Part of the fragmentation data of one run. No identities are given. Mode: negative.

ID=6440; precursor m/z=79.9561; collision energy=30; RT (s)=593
# m/z	Relative
66.595	10
79.956	999
//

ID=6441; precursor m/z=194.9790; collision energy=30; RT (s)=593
# m/z	Relative
96.959	999
//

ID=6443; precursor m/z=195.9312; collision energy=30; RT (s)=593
# m/z	Relative
96.959	999
97.958	715
//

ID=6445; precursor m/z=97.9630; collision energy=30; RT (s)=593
# m/z	Relative
80.956	999
//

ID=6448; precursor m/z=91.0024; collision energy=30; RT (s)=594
# m/z	Relative
64.175	999
69.588	944
75.836	865
77.246	914
80.230	931
//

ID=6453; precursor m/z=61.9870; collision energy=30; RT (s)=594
# m/z	Relative
61.987	999
//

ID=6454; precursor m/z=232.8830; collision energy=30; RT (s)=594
# m/z	Relative
96.959	999
//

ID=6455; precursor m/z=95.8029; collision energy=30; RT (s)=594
# m/z	Relative
59.948	81
72.594	87
75.518	93
79.956	999
//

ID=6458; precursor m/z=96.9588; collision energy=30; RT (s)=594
# m/z	Relative
79.956	50
96.959	999
//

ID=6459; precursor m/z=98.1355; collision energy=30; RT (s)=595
# m/z	Relative
80.955	999
81.952	405
//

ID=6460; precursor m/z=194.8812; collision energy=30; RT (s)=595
# m/z	Relative
96.959	999
//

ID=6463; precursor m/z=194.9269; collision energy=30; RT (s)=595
# m/z	Relative
96.959	999
194.927	20
//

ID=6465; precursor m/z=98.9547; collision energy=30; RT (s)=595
# m/z	Relative
81.952	55
98.955	999
//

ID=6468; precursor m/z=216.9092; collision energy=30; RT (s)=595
# m/z	Relative
96.959	999
216.909	49
//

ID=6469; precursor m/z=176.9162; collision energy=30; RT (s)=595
# m/z	Relative
96.959	999
176.916	53
//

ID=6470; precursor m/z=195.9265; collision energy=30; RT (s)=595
# m/z	Relative
96.959	999
97.958	796
195.926	27
//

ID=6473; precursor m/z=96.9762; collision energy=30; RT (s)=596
# m/z	Relative
78.958	95
79.956	999
96.979	102
//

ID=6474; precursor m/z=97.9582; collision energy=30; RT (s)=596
# m/z	Relative
80.955	56
97.958	999
//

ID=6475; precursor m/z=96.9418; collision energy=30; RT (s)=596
# m/z	Relative
78.958	86
79.956	999
//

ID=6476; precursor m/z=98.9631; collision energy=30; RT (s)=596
# m/z	Relative
81.952	292
81.961	37
98.963	999
//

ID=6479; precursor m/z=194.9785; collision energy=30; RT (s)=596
# m/z	Relative
96.959	999
//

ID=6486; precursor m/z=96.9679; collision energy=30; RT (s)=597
# m/z	Relative
78.958	187
79.956	999
//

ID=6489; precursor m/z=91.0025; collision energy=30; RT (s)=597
# m/z	Relative
68.646	942
78.075	999
78.082	848
//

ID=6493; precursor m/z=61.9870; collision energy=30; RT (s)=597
# m/z	Relative
61.987	999
//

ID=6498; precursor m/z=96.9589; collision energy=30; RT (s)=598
# m/z	Relative
78.958	24
79.956	71
96.959	999
//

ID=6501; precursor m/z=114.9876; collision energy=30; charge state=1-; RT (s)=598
# m/z	Relative
86.993	69
102.988	999
//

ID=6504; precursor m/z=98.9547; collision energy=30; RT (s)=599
# m/z	Relative
81.952	55
98.955	999
//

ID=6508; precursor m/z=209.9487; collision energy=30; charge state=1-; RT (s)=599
# m/z	Relative
61.987	999
209.949	699
//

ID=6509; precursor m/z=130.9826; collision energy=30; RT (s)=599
# m/z	Relative
53.500	397
56.047	474
72.297	444
74.840	445
85.224	429
92.535	472
94.575	457
99.475	453
102.988	999
114.215	464
//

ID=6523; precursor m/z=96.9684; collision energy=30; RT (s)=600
# m/z	Relative
78.958	999
79.956	664
//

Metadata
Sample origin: Arabidopsis thaliana
Acquired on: Thermo Q Exactive HF hybrid Orbitrap
Preparation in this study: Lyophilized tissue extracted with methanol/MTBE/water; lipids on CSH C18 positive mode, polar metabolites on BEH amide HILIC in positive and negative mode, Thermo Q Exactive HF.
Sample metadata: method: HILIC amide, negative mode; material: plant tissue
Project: Arabidopsis Nit1 knockout metabolomics
